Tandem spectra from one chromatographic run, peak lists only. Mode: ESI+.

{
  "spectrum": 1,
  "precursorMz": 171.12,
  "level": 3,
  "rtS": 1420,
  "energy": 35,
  "mz": [71.908,100.126,142.655],
  "abundance": [100,6,37]
}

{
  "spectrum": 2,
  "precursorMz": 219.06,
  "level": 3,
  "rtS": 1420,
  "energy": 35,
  "mz": [147.937,172.991,184.017,201.033],
  "abundance": [100,11,30,82]
}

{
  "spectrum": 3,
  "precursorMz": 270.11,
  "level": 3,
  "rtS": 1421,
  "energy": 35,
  "mz": [171.159,199.044,225.115],
  "abundance": [2,100,15]
}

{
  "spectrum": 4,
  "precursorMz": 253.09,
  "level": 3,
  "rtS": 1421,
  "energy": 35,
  "mz": [155.975,235.117],
  "abundance": [2,100]
}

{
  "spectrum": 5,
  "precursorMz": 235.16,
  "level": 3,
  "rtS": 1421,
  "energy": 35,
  "mz": [69.777,110.015,120.292,122.116,122.977,137.947,162.076,165.978,174.036,178.927,190.027,207.075,217.127,218.204],
  "abundance": [4,44,2,2,3,27,91,100,7,5,30,51,40,2]
}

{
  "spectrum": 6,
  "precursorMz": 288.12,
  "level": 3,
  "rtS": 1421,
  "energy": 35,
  "mz": [171.137,199.066],
  "abundance": [5,100]
}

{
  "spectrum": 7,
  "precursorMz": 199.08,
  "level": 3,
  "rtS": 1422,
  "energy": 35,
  "mz": [171.103],
  "abundance": [100]
}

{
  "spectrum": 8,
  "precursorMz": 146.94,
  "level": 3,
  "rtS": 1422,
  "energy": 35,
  "mz": [129.918],
  "abundance": [100]
}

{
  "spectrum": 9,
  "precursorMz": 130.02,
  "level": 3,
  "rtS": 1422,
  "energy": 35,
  "mz": [83.958,84.909,101.970],
  "abundance": [100,3,6]
}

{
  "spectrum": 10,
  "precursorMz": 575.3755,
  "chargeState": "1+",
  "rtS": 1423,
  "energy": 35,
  "mz": [171.098,199.067,261.309,288.170,428.271,443.270,540.238,556.407,557.337,558.321,565.773],
  "abundance": [3,22,2,100,2,2,2,7,11,4,4]
}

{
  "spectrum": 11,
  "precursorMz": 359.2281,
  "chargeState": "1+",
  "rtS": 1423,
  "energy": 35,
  "mz": [130.014,146.941,185.062,211.034,213.068,227.203,245.133,246.234,260.114,341.169,342.325,350.061,350.900],
  "abundance": [23,100,3,4,9,8,10,3,3,7,3,11,4]
}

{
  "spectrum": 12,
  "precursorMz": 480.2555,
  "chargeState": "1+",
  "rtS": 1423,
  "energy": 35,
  "mz": [156.025,235.134,253.171,325.288,366.210,402.330,445.408,462.481,463.320,470.672,471.575],
  "abundance": [3,55,100,10,4,3,8,17,39,4,4]
}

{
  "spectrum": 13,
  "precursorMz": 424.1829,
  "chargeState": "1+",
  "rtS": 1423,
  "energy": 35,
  "mz": [185.042,201.986,203.085,205.022,220.062,249.118,277.116,292.211,388.250,389.283,406.227,407.268,415.034],
  "abundance": [2,12,4,2,15,2,21,23,3,5,100,30,3]
}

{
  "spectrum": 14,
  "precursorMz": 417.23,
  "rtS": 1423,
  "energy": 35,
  "mz": [147.956,171.147,184.007,199.103,201.124,203.080,219.054,225.002,270.079,312.193,399.090,400.258,407.986,410.729],
  "abundance": [10,4,2,19,6,3,100,3,38,3,14,3,10,4]
}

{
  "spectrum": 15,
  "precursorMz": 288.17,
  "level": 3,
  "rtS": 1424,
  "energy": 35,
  "mz": [171.060,199.059],
  "abundance": [4,100]
}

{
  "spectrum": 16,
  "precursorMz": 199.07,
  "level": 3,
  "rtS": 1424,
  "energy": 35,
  "mz": [93.716,171.162,172.495],
  "abundance": [14,100,25]
}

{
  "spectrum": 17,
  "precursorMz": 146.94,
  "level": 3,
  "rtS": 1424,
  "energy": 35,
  "mz": [129.918],
  "abundance": [100]
}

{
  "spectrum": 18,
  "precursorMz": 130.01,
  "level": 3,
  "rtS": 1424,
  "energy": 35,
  "mz": [83.890,101.987],
  "abundance": [100,6]
}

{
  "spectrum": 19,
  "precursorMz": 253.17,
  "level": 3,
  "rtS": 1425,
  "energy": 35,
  "mz": [155.961,235.114],
  "abundance": [2,100]
}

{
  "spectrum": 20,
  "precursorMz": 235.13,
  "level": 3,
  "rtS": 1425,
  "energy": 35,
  "mz": [69.957,109.997,112.722,121.889,123.165,137.892,161.973,166.118,174.070,190.023,190.998,207.060,217.228,218.233],
  "abundance": [4,31,5,8,5,14,94,97,6,25,4,100,28,9]
}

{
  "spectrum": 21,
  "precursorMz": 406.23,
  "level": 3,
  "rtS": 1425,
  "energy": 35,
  "mz": [156.000,157.074,185.029,202.106,205.065,259.133,274.164,287.171,292.325,376.298,388.283,389.185],
  "abundance": [3,6,46,100,3,7,9,2,3,8,14,55]
}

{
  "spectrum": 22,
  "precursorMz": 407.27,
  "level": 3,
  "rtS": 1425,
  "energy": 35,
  "mz": [120.068,176.959,184.833,205.005,235.057,241.983,260.109,292.157,317.266,335.450,361.186,362.185,379.229,389.172],
  "abundance": [3,4,3,22,6,2,5,19,3,4,10,3,6,100]
}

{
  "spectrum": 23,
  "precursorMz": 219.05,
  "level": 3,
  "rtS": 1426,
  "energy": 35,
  "mz": [148.065,173.021,184.028,201.075],
  "abundance": [100,9,17,84]
}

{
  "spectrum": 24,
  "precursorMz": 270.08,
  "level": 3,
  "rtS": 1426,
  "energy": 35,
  "mz": [170.753,199.006,225.048,253.122],
  "abundance": [2,100,25,6]
}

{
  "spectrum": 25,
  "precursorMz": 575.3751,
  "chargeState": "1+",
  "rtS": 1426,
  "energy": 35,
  "mz": [171.110,199.055,288.091,331.035,349.078,428.247,443.296,460.417,539.407,556.372,557.412,558.320,565.588],
  "abundance": [3,23,100,2,4,4,4,3,3,10,20,6,6]
}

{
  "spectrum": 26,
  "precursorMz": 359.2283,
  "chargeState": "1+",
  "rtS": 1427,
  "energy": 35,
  "mz": [130.010,147.010,183.144,199.147,205.066,210.959,213.111,227.012,245.101,246.161,341.313,342.298,350.406],
  "abundance": [23,100,2,2,3,7,8,12,15,4,11,2,12]
}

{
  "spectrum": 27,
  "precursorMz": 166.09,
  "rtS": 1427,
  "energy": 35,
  "mz": [119.965,147.868,148.898],
  "abundance": [100,2,9]
}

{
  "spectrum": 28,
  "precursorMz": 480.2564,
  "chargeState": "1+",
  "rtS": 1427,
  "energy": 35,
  "mz": [156.051,235.183,251.277,253.084,325.278,366.288,396.334,402.239,405.135,445.269,446.296,462.442,463.292,471.503],
  "abundance": [2,57,4,100,10,8,2,3,4,7,3,16,35,7]
}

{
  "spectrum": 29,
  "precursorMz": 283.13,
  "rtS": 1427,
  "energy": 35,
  "mz": [136.023,164.936,182.076,190.170,237.186,262.273,265.103],
  "abundance": [2,3,91,8,41,3,100]
}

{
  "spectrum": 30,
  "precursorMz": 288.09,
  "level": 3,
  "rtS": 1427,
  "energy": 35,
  "mz": [171.100,199.090],
  "abundance": [6,100]
}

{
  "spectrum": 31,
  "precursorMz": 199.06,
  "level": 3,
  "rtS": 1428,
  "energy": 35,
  "mz": [55.393,169.049,171.079],
  "abundance": [9,5,100]
}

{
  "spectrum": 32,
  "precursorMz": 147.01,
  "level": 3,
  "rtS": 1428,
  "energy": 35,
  "mz": [130.018],
  "abundance": [100]
}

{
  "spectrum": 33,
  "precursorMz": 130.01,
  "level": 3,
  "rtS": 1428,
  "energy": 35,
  "mz": [83.944,84.908,101.863],
  "abundance": [100,3,24]
}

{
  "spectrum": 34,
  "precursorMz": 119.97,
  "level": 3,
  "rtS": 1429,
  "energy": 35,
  "mz": [92.955,102.981],
  "abundance": [100,82]
}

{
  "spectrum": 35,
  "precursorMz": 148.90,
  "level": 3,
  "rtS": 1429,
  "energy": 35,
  "mz": [130.988],
  "abundance": [100]
}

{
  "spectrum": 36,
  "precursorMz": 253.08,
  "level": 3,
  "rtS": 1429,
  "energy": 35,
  "mz": [156.006,235.191],
  "abundance": [3,100]
}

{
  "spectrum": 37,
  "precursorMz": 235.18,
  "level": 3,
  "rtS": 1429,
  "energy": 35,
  "mz": [69.945,110.019,138.047,162.073,165.923,189.937,191.188,192.196,207.136,217.114],
  "abundance": [5,30,16,90,100,21,5,3,69,22]
}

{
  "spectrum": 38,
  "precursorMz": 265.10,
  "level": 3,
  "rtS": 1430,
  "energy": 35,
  "mz": [136.015,182.037,191.076,207.891,219.158,222.105,237.133,247.014],
  "abundance": [6,28,5,2,45,41,100,51]
}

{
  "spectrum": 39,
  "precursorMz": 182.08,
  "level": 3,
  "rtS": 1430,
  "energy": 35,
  "mz": [136.088,165.019],
  "abundance": [20,100]
}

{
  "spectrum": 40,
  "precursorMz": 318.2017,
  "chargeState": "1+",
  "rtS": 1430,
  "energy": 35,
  "mz": [185.012,201.069,205.102,213.092,229.117,300.139,309.058],
  "abundance": [8,9,2,100,5,32,5]
}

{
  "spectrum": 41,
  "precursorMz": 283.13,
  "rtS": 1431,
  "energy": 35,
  "mz": [165.032,182.088,190.137,237.086,262.196,265.118,274.774],
  "abundance": [3,100,7,42,3,100,3]
}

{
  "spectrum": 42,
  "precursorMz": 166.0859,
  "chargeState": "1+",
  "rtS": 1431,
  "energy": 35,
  "mz": [119.961,149.010],
  "abundance": [100,10]
}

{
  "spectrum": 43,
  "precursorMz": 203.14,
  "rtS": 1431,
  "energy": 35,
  "mz": [86.030,132.001,157.000,174.858,185.008],
  "abundance": [3,100,48,3,46]
}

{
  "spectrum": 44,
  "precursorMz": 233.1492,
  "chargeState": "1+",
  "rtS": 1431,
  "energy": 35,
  "mz": [73.925,131.937,187.162,215.053],
  "abundance": [4,13,47,100]
}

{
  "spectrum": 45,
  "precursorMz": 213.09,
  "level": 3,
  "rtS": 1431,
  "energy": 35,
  "mz": [185.136],
  "abundance": [100]
}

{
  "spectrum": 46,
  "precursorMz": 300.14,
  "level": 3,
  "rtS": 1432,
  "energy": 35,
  "mz": [187.275,201.103,210.962,213.178,215.045,225.204,229.121,251.129,253.939,255.278,282.323,283.258],
  "abundance": [2,79,4,3,100,3,5,4,4,2,3,6]
}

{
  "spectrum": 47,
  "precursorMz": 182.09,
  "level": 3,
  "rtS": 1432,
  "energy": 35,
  "mz": [135.977,165.025],
  "abundance": [19,100]
}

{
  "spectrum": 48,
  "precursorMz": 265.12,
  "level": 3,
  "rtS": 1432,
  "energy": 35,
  "mz": [181.959,219.035,221.995,237.145,247.053,248.105],
  "abundance": [19,18,19,100,9,2]
}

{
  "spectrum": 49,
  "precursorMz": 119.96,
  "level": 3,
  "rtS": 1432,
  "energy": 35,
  "mz": [92.907,93.580,103.007],
  "abundance": [100,3,58]
}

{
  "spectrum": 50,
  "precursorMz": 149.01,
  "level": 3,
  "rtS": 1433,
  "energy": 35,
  "mz": [130.908],
  "abundance": [100]
}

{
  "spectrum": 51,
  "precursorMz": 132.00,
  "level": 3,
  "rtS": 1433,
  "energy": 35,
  "mz": [85.898],
  "abundance": [100]
}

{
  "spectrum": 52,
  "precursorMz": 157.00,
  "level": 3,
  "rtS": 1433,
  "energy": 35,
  "mz": [85.991,128.729],
  "abundance": [100,3]
}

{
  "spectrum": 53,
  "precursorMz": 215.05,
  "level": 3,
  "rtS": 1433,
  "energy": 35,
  "mz": [131.923,153.228,169.143,172.087,187.017,197.047],
  "abundance": [10,4,13,14,100,7]
}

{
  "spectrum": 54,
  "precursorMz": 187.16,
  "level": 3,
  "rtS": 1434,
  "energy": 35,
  "mz": [83.998,85.958,97.998,100.989,126.059,142.205,143.092,152.024,169.147],
  "abundance": [5,11,2,52,6,19,100,2,10]
}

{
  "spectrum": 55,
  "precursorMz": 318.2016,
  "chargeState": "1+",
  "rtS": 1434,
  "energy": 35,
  "mz": [185.071,201.063,213.063,229.135,300.194,306.099,308.988],
  "abundance": [7,8,100,3,33,2,3]
}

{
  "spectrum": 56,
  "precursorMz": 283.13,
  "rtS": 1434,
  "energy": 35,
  "mz": [165.029,182.087,190.138,237.094,262.286,265.082],
  "abundance": [3,90,6,45,2,100]
}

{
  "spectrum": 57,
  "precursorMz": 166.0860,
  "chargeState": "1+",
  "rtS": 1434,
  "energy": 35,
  "mz": [119.972,148.986],
  "abundance": [100,9]
}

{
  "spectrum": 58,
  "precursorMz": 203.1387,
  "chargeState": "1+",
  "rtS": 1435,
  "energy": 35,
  "mz": [85.995,132.085,156.984,185.071],
  "abundance": [2,100,50,47]
}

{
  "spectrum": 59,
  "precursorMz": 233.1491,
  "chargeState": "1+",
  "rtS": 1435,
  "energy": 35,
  "mz": [73.953,131.977,187.165,215.032],
  "abundance": [5,15,50,100]
}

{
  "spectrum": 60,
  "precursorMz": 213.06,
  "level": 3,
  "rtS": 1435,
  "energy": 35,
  "mz": [185.013],
  "abundance": [100]
}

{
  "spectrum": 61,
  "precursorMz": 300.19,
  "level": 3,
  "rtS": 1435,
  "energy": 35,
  "mz": [201.024,211.080,212.939,215.159,228.902,254.266,255.254,271.963,290.864],
  "abundance": [93,3,4,100,6,3,4,3,2]
}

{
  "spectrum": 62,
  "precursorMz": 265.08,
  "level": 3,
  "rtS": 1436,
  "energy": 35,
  "mz": [112.932,141.056,175.934,182.046,190.917,208.219,219.170,221.211,222.137,237.054,247.015,255.441],
  "abundance": [5,3,3,35,3,3,46,10,47,100,40,3]
}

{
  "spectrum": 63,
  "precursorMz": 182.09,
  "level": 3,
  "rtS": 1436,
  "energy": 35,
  "mz": [136.048,165.017],
  "abundance": [21,100]
}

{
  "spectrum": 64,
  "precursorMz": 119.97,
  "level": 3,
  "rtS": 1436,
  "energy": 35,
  "mz": [93.059],
  "abundance": [100]
}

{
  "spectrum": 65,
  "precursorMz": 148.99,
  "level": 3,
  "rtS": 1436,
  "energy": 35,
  "mz": [107.141,130.973],
  "abundance": [4,100]
}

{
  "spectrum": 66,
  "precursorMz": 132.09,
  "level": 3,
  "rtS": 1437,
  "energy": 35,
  "mz": [85.981],
  "abundance": [100]
}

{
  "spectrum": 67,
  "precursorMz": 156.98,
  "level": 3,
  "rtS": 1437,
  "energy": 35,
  "mz": [86.011,128.818],
  "abundance": [100,3]
}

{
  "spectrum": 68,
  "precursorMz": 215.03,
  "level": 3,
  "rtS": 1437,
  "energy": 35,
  "mz": [86.050,131.978,169.013,172.099,187.111,196.894,197.864],
  "abundance": [4,19,7,20,100,9,3]
}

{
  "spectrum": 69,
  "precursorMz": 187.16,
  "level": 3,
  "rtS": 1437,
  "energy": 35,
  "mz": [73.975,83.776,86.005,86.898,100.962,126.050,140.840,142.060,143.052,151.928,168.943],
  "abundance": [2,4,22,3,74,9,2,20,100,3,13]
}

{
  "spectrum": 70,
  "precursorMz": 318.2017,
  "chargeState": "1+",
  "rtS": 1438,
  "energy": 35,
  "mz": [185.041,201.035,213.055,229.029,300.180,309.034],
  "abundance": [7,9,100,2,28,3]
}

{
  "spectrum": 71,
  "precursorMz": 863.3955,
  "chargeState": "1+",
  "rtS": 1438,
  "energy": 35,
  "mz": [328.172,372.196,387.214,459.156,518.346,552.172,570.313,588.299,629.499,647.441,699.326,717.321,844.832,845.524],
  "abundance": [17,17,27,20,50,17,27,32,51,100,36,37,19,36]
}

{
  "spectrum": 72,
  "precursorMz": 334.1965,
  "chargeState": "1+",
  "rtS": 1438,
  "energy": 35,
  "mz": [187.094,203.036,215.050,251.285,288.149,298.227,316.069,317.104,325.091,325.922],
  "abundance": [6,5,54,3,4,100,99,8,6,2]
}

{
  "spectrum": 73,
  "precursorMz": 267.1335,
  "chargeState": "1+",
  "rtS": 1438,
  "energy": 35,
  "mz": [119.943,249.103],
  "abundance": [22,100]
}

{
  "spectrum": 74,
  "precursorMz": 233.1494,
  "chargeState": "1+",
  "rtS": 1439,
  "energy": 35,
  "mz": [132.060,187.077,215.080],
  "abundance": [14,49,100]
}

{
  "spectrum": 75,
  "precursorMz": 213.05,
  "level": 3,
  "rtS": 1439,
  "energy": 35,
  "mz": [185.007],
  "abundance": [100]
}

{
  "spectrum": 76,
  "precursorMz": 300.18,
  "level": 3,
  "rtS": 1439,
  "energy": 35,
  "mz": [117.940,187.074,201.042,208.086,215.141,229.207,255.050,272.119,282.180,283.287,294.835],
  "abundance": [5,2,100,4,72,11,7,3,13,9,9]
}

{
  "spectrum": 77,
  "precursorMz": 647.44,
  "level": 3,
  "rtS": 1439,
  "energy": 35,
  "mz": [258.159,276.277,337.101,387.152,501.161,518.437,629.409,630.370],
  "abundance": [9,6,4,5,11,9,100,3]
}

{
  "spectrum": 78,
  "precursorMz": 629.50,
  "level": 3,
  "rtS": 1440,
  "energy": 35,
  "mz": [222.106,225.091,276.175,354.533,369.442,387.598,453.123,611.594,612.744],
  "abundance": [20,64,26,53,61,61,100,70,47]
}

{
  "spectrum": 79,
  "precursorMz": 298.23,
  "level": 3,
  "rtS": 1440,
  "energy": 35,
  "mz": [184.991,280.198,281.097],
  "abundance": [100,9,19]
}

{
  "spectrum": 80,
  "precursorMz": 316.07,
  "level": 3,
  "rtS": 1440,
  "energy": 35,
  "mz": [137.604,214.984,230.069,231.066,255.433,270.225,288.269,298.169,299.186],
  "abundance": [3,5,2,30,3,2,4,100,3]
}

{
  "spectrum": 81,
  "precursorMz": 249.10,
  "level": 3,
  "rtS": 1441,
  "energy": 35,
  "mz": [120.034,130.070,221.109],
  "abundance": [100,9,5]
}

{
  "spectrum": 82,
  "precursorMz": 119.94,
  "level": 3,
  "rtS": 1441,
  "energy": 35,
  "mz": [73.976,92.849,101.974],
  "abundance": [14,12,100]
}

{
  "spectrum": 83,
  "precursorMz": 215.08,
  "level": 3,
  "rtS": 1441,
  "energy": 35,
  "mz": [132.030,169.050,171.969,187.205,197.177],
  "abundance": [17,12,8,100,15]
}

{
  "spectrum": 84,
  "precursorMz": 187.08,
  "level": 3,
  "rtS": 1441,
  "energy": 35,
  "mz": [73.938,84.019,85.963,86.879,97.991,100.891,125.977,141.903,142.988,152.162,169.089,170.027],
  "abundance": [2,4,13,4,5,62,5,17,100,5,12,2]
}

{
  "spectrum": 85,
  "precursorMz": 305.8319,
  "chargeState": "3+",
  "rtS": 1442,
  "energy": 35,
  "mz": [299.877,344.404,393.041,401.932],
  "abundance": [2,8,4,100]
}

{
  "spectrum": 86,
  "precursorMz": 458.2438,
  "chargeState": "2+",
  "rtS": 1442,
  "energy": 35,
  "mz": [335.553,344.411,357.185,393.025,401.824,402.435,411.417,428.401,440.605,449.292,450.022,542.384,559.432,741.458],
  "abundance": [25,100,3,4,13,3,3,7,3,11,28,7,3,4]
}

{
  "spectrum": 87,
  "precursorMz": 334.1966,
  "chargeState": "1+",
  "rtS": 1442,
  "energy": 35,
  "mz": [149.183,166.104,199.165,203.232,215.159,221.175,288.221,295.799,298.179,304.973,310.824,316.055,316.991,325.069],
  "abundance": [6,11,9,5,9,6,12,12,89,15,12,100,22,46]
}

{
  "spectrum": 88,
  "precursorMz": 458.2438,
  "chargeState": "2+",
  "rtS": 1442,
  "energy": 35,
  "mz": [335.524,336.400,344.418,345.424,393.004,401.904,411.293,428.457,440.473,441.492,449.688,450.414,542.407,741.501],
  "abundance": [24,4,100,4,5,11,5,7,3,4,34,7,5,5]
}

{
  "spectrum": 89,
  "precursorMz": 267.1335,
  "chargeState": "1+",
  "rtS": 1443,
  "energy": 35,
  "mz": [120.036,249.084],
  "abundance": [22,100]
}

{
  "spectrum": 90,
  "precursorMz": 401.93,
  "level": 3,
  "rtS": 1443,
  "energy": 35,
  "mz": [244.056,280.175,335.495,336.287,344.256,344.887,379.561,393.349],
  "abundance": [3,3,28,5,100,27,6,44]
}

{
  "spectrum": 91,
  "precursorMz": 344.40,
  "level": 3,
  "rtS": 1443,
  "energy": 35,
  "mz": [206.543,326.333,327.501,335.612,336.415],
  "abundance": [2,3,3,100,9]
}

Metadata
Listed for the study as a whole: food metagenome, blank sample
Mass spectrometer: LTQ-FT (Thermo Fisher Scientific)
Sample: food: Natto; organism: food metagenome
Dataset: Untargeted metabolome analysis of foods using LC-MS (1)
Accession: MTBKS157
